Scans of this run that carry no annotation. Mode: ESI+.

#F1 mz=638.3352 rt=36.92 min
582.2461 100
526.1818 42
393.0858 15
525.1732 12
432.1740 11
394.0856 11
581.2475 10
128.9532 9
337.0218 8
338.0249 7
577.9578 6
527.9578 6
439.3298 5
91.9704 5
189.8165 5
94.9478 5
283.3209 5

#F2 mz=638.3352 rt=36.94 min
582.2837 100
581.3564 11
431.9356 5
526.4099 4
583.1336 4
619.8079 3
620.4742 3
507.4478 3
621.5579 3
575.5106 2
451.4038 2
479.4897 2
312.3664 2
578.3051 2
593.5053 2
552.1758 2
546.3315 2
541.1597 2
270.1464 1
515.6608 1
355.1136 1
437.1811 1
610.5840 1
133.0211 1
311.2737 1
391.0632 1
601.2928 1
370.2399 1
584.0892 1

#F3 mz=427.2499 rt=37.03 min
269.1154 100
329.0690 42
260.9988 38
246.9860 29
287.1336 23
178.9309 22
128.9534 14
409.2744 5
110.9384 4
410.3191 4
164.9804 3
343.0614 3
194.9166 3
141.0906 3
382.3127 2
263.0634 2
347.0824 2
411.3125 2
146.9945 2
276.9968 2
279.1210 1
381.2545 1
185.1456 1
251.2007 1
330.1437 1
345.1893 1
408.4299 1

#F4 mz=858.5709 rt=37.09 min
207.9974 100
673.5144 35
651.5327 18
120.9657 17
509.2029 9
184.0731 6
771.4885 5
760.4315 4
110.0210 3
531.1846 3
443.2498 2
95.0852 2
691.5265 2
117.0703 2
97.1006 1
549.1898 1
647.4757 1
650.4483 1
128.9550 1
151.0159 1
91.0537 1
93.0704 1
379.9858 1
363.1273 1

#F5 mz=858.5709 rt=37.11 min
673.4663 100
771.4666 63
651.5530 25
509.2607 21
760.5696 14
207.9560 9
841.5433 6
402.2396 5
799.5815 5
500.1444 4
772.4277 3
840.5879 3
549.2176 3
691.6381 2
718.5789 2
802.4187 2
828.5634 2
548.2890 2
822.5806 2
674.4481 2
652.2334 1
294.2065 1
837.5737 1
812.5396 1
557.4777 1
657.6387 1
531.3264 1
800.5402 1
551.3727 1
823.5852 1
761.1736 1
474.0316 1

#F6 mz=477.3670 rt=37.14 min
459.2871 100
460.3826 49
432.3944 16
445.4593 11
421.3442 10
461.3911 9
235.1123 8
323.2838 8
417.1411 8
349.2088 8
365.2950 8
388.6518 7
249.9124 7
233.1172 7
403.2013 6
448.3761 6
389.3547 6
329.1369 6
315.8802 6
327.2488 5
392.6686 5
137.1306 5
435.3278 5
391.7982 5
205.0630 5
420.2525 4
378.2622 4
347.1106 4
373.0389 4
203.1208 4
305.2753 4
240.1230 4
221.2000 4
431.3014 4
359.2130 3
211.1451 3

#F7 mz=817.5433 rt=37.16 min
481.2297 100
799.7078 90
457.1803 90
774.5608 47
470.8508 37
781.7455 33
676.6622 32
719.4963 29
690.4244 23
435.1687 20
465.2834 19
756.9551 16
673.4229 15
775.5309 13
809.3712 13
769.4701 13
689.0925 13
640.5344 13
773.1395 12
337.1028 11
632.3580 11
396.9188 11
696.3530 11
507.2151 11
800.7726 10
213.1311 10
754.7512 9
758.2218 8
550.9867 8
801.6581 7
745.5638 7
485.3427 7
202.1394 7
713.6816 5
520.6897 5
293.1493 5

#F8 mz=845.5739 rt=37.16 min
219.1735 100
163.1112 46
364.1852 21
470.2280 13
662.4791 9
346.1746 9
184.0728 5
179.1059 5
762.2513 4
107.0496 3
261.9713 3
491.3667 2
158.9605 2
189.0870 2
565.1423 2
202.0306 2
570.2121 2
630.8246 2
259.1690 2

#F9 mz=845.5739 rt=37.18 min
688.3677 100
632.3489 27
470.1978 13
219.0863 9
526.2852 9
744.4000 8
786.5828 7
576.3374 4
660.6452 3
802.7483 2
689.3665 2
827.5437 2
179.0666 2
782.6000 2
829.6290 2
828.6470 1
761.5132 1
809.5935 1
800.3412 1
577.1556 1
659.6046 1
747.6647 1
538.2795 1

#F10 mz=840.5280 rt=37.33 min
822.4614 100
606.2849 44
779.5422 30
699.5259 29
655.5963 27
588.3169 27
681.5470 23
804.4194 19
341.2266 17
663.5311 13
753.4844 12
622.3610 11
755.3215 11
633.5649 8
797.5468 6
208.0975 5
500.2939 5
742.6694 4
607.0708 4
761.4330 4
526.5100 4
589.4563 4
465.5091 4
556.1921 3
796.4906 3
447.3449 3
297.3441 3
184.0510 3
574.3601 3
498.1789 3
464.3546 3
620.4371 3
482.3409 3
366.1432 2
634.1891 2
475.2075 2

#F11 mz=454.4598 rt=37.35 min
437.3418 100
436.3520 65
409.4316 57
412.4080 15
368.9328 14
408.7476 13
438.3925 11
394.1731 11
309.1881 11
391.3342 9
383.4483 7
397.1609 7
372.1635 7
419.4888 7
230.2381 7
295.1919 6
418.3688 6
233.1060 6
341.3178 6
423.3832 5
398.1465 5
225.1830 4
380.4350 4
139.0905 4
382.3243 4
439.3756 4
355.1863 4
227.1770 4
267.3328 3
151.9781 3
268.2643 3
395.4162 3
193.0580 3
420.3524 3
122.9874 3
175.1819 3

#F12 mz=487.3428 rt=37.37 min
470.3340 100
469.3310 68
348.3124 30
404.2613 23
471.3325 17
386.3019 9
208.0236 6
206.0054 5
405.3421 3
349.3826 2
434.4335 2
431.3423 2
220.0903 2
292.2919 1
387.4179 1
442.3638 1

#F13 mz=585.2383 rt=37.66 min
568.1122 100
211.0799 21
339.9177 16
566.7538 4
521.4230 1

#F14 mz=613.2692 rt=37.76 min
554.5192 100
567.5755 94
358.3179 66
571.3380 60
577.2734 52
539.0886 45
549.6379 44
389.1327 38
284.2318 38
527.9958 31
258.9586 29
472.4644 20
199.0147 20
439.9687 12

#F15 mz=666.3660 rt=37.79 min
621.3089 100
509.1842 33
565.2460 19
335.1764 8
271.2045 6
279.1129 6
453.1222 5
433.1532 5
223.0509 4
117.0094 4
535.2350 3
591.2958 3
215.1439 2
377.0898 2
600.5538 1
582.2302 1

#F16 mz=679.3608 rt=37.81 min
661.4669 100
594.1597 69
662.3828 53
563.1815 41
578.7170 32
647.6988 28
660.7928 25
415.3326 24
499.7437 24
421.2601 23
489.4861 21
568.5450 20
635.3696 20
395.1774 20
619.3362 20
369.0882 19
409.2613 19
623.7926 19
471.3478 18
643.3140 17
410.3415 15
269.1818 14
537.3553 13
594.8828 13
177.0739 13
162.0958 13
458.5516 13
435.5329 12
405.4288 11
337.3534 11
616.4473 11
343.0825 11
356.0530 11
507.2623 10
505.3565 9
341.4154 8

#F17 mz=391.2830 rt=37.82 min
149.0650 100
279.1332 93
373.3875 23
261.0478 21
167.0980 19
263.3245 4
265.2548 4
374.3566 3
355.3657 3
279.8441 2
349.2042 2
325.3944 2
259.7864 2
309.0765 2
251.0351 2
275.0547 2
175.1523 2
306.1953 2
307.1642 2
250.0296 2
330.2191 1
151.1068 1
360.2840 1
345.3538 1
193.2063 1
285.2469 1
187.2285 1
245.3050 1
347.0746 1
301.3562 1
293.0662 1
243.9799 1

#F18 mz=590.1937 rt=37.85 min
573.4956 100
572.5228 74
571.5057 69
505.1815 14
529.3711 11
581.0955 9
515.3831 8
530.3516 7
545.9208 6
548.5365 6
334.3716 5
385.3069 5
305.2719 5
443.4537 5
309.1977 4
344.3247 4
263.1384 4
531.5009 4
495.5507 4
482.3299 4
575.9669 4
491.3830 4
532.2919 3
467.3268 3
567.2970 3
321.9418 3
281.2132 3
538.7110 3
451.2838 3
296.3365 3
445.1583 3
527.6240 3
315.3226 3
242.1123 3
456.5386 3
501.3881 3

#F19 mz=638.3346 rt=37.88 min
582.2795 100
581.3823 16
620.4319 10
526.3679 9
593.7851 5
552.8790 4
610.4686 4
595.4075 4
525.2659 3
553.7264 3
636.3955 2
583.2935 2
575.4828 2
470.2177 2
477.0419 2
410.2274 2
633.9492 2
347.1170 2
283.1079 2
354.0716 2
232.2296 2
603.5603 1
621.5473 1
486.3165 1
297.2907 1
608.2263 1
372.0510 1
493.5857 1

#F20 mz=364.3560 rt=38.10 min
100.0804 100
347.2680 26
346.2401 20
248.1248 19
247.1038 11
266.1928 8
301.1711 8
265.2190 7
319.3259 7
208.1581 6
279.0155 6
336.1322 5
207.2407 5
226.2198 4
123.0425 4
263.2904 4
149.0828 4
115.0637 4
268.2130 4
198.1982 3
328.2138 3
355.7651 3
196.2519 3
329.3682 3
169.1425 3
83.0549 3
273.2831 3
150.0356 2
251.0929 2
280.1811 2
195.2013 2
134.9937 2
348.3031 2
332.3118 2
308.2794 2
164.1458 2

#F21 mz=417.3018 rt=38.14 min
400.2401 100
334.1947 52
205.9519 23
170.0305 10
278.2417 4
212.1418 3
214.1568 3
401.0754 2
399.2408 2

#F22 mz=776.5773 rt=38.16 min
758.6433 100
184.0967 13
759.4733 4
674.8564 2
683.5465 2
496.3565 2
678.6390 2
392.3161 1
731.7825 1
730.5629 1
234.8310 1
559.2112 1

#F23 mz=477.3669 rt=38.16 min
459.3309 100
235.0803 55
378.2728 19
460.3153 13
180.0381 12
206.0535 11
254.2837 7
224.0632 7
234.0865 6
128.9526 5
439.3663 3
123.1166 3
109.1003 3
223.0833 3
233.0834 3
458.3241 2
97.1008 2
413.4480 2
336.3285 2
126.1462 2
157.8148 2
405.3406 2
140.9613 2
237.7279 1
415.4815 1
403.7052 1
157.1458 1

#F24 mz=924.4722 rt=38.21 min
509.2030 100
837.4420 37
124.9372 14
142.9478 10
735.4933 4

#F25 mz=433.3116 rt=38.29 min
433.3156 100
350.2415 51
416.2891 50
208.0696 26
98.9841 19
170.0960 10
292.2993 7
349.2481 7
415.2948 6
210.9499 6
208.9526 4
207.0761 3
226.2525 3
206.0729 3
209.0768 1
379.3221 1
320.9183 1
212.9470 1
322.9156 1
348.2491 1
171.1002 1
293.3026 1

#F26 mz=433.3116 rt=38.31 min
416.2853 100
350.2116 54
320.8867 30
322.8845 22
207.9978 20
170.1101 11
415.3054 10
349.2151 5
292.3102 4
210.9291 4
226.1759 4
208.8504 3
318.9351 3
417.1396 3
206.0093 3
206.9971 2
348.1637 2
322.0168 1

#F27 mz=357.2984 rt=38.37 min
245.1656 100
339.3077 64
271.8360 23
283.1303 17
274.8390 17
132.9891 15
115.0229 14
296.3667 11
269.1971 10
225.1349 8
112.9909 8
165.1496 8
259.2767 7
174.0717 7
313.0657 7
187.1365 7
293.0796 6
321.3644 6
226.8569 6
209.0385 6
316.3853 5
123.0808 5
213.1754 5
129.0325 4
297.3040 4
301.3159 4
241.1687 4
278.2243 4
235.1067 4
322.2317 4
291.2815 4
311.1508 4
315.2311 4
261.2014 3
109.0816 3
312.3418 3

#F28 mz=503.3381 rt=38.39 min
485.3526 100
247.0862 86
420.3008 40
486.3275 38
265.0489 37
164.1100 17
248.0480 17
182.0009 13
471.1918 9
419.0721 8
281.0105 8
415.1247 7
364.2990 6
467.3180 6
233.1970 5
377.1268 5
154.0075 5
457.3904 5
443.2376 4
440.2752 4
417.7039 4
205.9933 4
445.1122 4
427.2135 4
461.3362 4
349.1873 3
431.3672 3
170.0730 3
220.9272 3
217.9697 3
378.7317 3
283.0159 3
266.0298 3
197.0198 2
206.8802 2
293.1803 2

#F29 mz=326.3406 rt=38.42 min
326.3411 100
325.9813 1
325.3268 1
326.2603 1
326.2281 1
326.2886 1
326.1724 1
326.2049 1

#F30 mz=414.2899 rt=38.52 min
302.2108 100
301.2505 100
396.3486 98
328.7594 41
369.2263 41
354.2907 25
189.8006 24
274.0900 21
256.2124 21
397.4341 20
337.3510 20
384.6821 16
351.0748 16
368.3625 16
227.2759 16
313.2276 14
158.1030 14
189.1273 14
286.3287 13
126.9419 13
372.3213 12
329.6947 11
370.2455 10
327.1998 9
290.2746 9
357.2589 7
332.0307 7
383.0084 7
123.1476 7
284.2097 7
220.2751 6
202.1494 6
312.0210 6
205.1046 5
193.2263 5
152.0238 5

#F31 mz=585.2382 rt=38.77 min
568.3207 100
567.5165 45
339.9865 18
211.1053 16
566.6074 8
540.2993 8
521.5604 7
524.8080 6
527.3909 5
526.5875 4
525.6168 4
385.2157 4
371.2352 3
411.4636 3
522.4345 3
487.3781 3
529.4091 3
255.1106 3
345.2578 2
511.4989 2
541.2228 2
283.1851 2
502.3393 2
194.9706 2
311.2014 2
543.4963 2
555.2930 2
441.4304 2
357.1652 2
228.2549 2
501.2086 2
499.9549 2
358.3401 2
403.4046 2
338.7249 2
415.3254 2

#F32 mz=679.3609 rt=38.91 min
662.4989 100
661.4620 49
615.8931 46
593.9634 44
619.5305 35
621.3030 30
603.4644 24
616.9784 21
341.0891 20
591.4188 17
651.3745 17
575.3552 15
423.1377 15
353.1015 14
487.4489 14
473.5391 14
461.1617 13
479.2569 13
529.6152 13
637.1227 13
669.2347 13
177.0926 12
562.9938 12
489.3966 12
409.4000 12
381.3560 9
293.1980 9
449.3870 9
555.1525 9
287.1071 9
431.2688 9
605.3631 8
660.2924 8
485.3674 8
561.3678 8
433.3577 8

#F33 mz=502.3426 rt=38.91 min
390.2182 100
334.1557 24
446.2811 11
278.0929 2

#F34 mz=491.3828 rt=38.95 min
473.3845 100
474.4343 14
446.3477 9
431.1591 7
455.3772 6
433.2677 6
406.1914 5
375.1243 4
193.0739 4
165.1490 3
475.1291 3
463.3882 3
342.3197 3
403.1035 3
408.3137 3
223.0864 3
359.2886 3
386.8792 3
151.0948 3
210.1908 3
421.4946 3
341.2932 3
293.3610 2
163.0495 2
410.1274 2
384.0716 2
357.3636 2
360.4089 2
144.8434 2
292.1281 2
270.1157 2
445.5150 2
339.1295 2
425.4607 2
459.1953 2
413.3987 2

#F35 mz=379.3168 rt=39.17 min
361.3204 100
319.2486 28
362.1031 28
210.1637 19
285.2579 15
305.2775 14
251.1397 13
258.9400 12
282.3356 12
306.7504 11
313.3663 10
247.2017 10
303.1625 10
140.0475 9
277.2303 9
193.1629 8
343.2251 8
209.1768 8
336.2502 8
185.2248 8
289.2030 7
109.1436 5
148.9410 5
229.2429 5
279.0651 5
261.1742 5
324.1487 4
322.2674 4
323.2243 4
334.9855 4
332.9265 4
320.3033 4
139.1263 3

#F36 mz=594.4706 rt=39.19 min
397.3349 100
576.5510 18
577.5034 17
549.5308 13
531.4608 10
509.1162 7
575.6707 5
559.5643 5
585.4797 4
313.2802 4
487.1303 3
502.1383 3
536.3846 3
491.5905 3
534.3918 3
537.3326 3
510.1717 2
500.4413 2
513.4872 2
548.7907 2
373.1253 2
363.1281 2
475.1909 2
340.2293 2
327.2897 2
505.6099 2
530.1118 2
538.3019 2
288.2660 2
489.2950 2
435.4037 1
255.1235 1
488.2828 1
551.4011 1
213.1614 1
480.4043 1

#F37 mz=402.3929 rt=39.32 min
283.2625 100
118.0416 96
135.0389 28
128.9534 25
384.3318 24
330.2482 21
95.0854 14
270.7673 12
250.0539 12
314.2644 12
318.8171 12
367.8331 12
223.1269 11
263.8849 11
259.8064 10

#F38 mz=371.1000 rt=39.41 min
339.3252 100
195.0356 98
285.0090 46
340.3288 33
355.0689 24
116.9678 22
266.9990 6
268.9486 6
133.0647 5
310.9972 4
340.0052 4
329.0069 3
118.9834 3
268.9785 2
159.0144 2
192.8967 2
281.0519 2
353.0413 2
353.3124 2
231.1750 2
299.0630 1
147.0805 1
97.1000 1
273.1832 1
360.8971 1
254.9366 1
113.8757 1
128.9525 1
180.8512 1
163.1287 1
216.0331 1
260.0605 1
183.1856 1

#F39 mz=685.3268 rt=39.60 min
430.0401 100
429.1471 61
356.0902 30
355.0306 24
667.5887 23
341.0151 14
666.5614 8
446.1043 6
565.6613 5
342.0200 4
600.0288 4
358.7613 4
668.5590 3
621.4744 3
265.2107 3
206.9965 3
571.1411 3
652.2327 3
244.1825 3
381.2896 3
642.5607 3
525.4954 3
623.4490 3
564.6707 2
495.0110 2
583.4523 2
404.2352 2
504.2124 2
267.0960 2
559.4708 2
481.2507 2
587.6401 2
501.5058 2
603.4252 2
414.1249 2
339.0046 2

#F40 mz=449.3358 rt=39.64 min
431.3152 100
432.3677 38
389.1855 17
421.4985 14
413.4682 14
329.3618 12
364.0603 12
205.2089 12
404.2997 11
295.2333 11
279.2850 11
238.1918 9
393.1129 9
123.1268 9
179.1143 8
372.0063 8
417.2611 7
359.3693 7
294.2684 7
361.3566 7
197.0826 7
321.1266 7
356.4282 7
390.2059 7
235.2601 7
323.2159 7
165.1910 7
137.1748 6
304.2623 6
410.1302 6
213.2184 6
330.1964 6
299.2191 6
301.0039 5
337.2376 4
414.4139 4

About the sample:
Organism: Mus musculus
Instrument: LTQ Orbitrap Velos
Time: 4 days
Strain: C57BL/6J
Material: brain cortex
Treatment: wild-type West Nile virus
Method: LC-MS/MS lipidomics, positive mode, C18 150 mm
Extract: MPLEx chloroform/methanol, lipid phase
Title: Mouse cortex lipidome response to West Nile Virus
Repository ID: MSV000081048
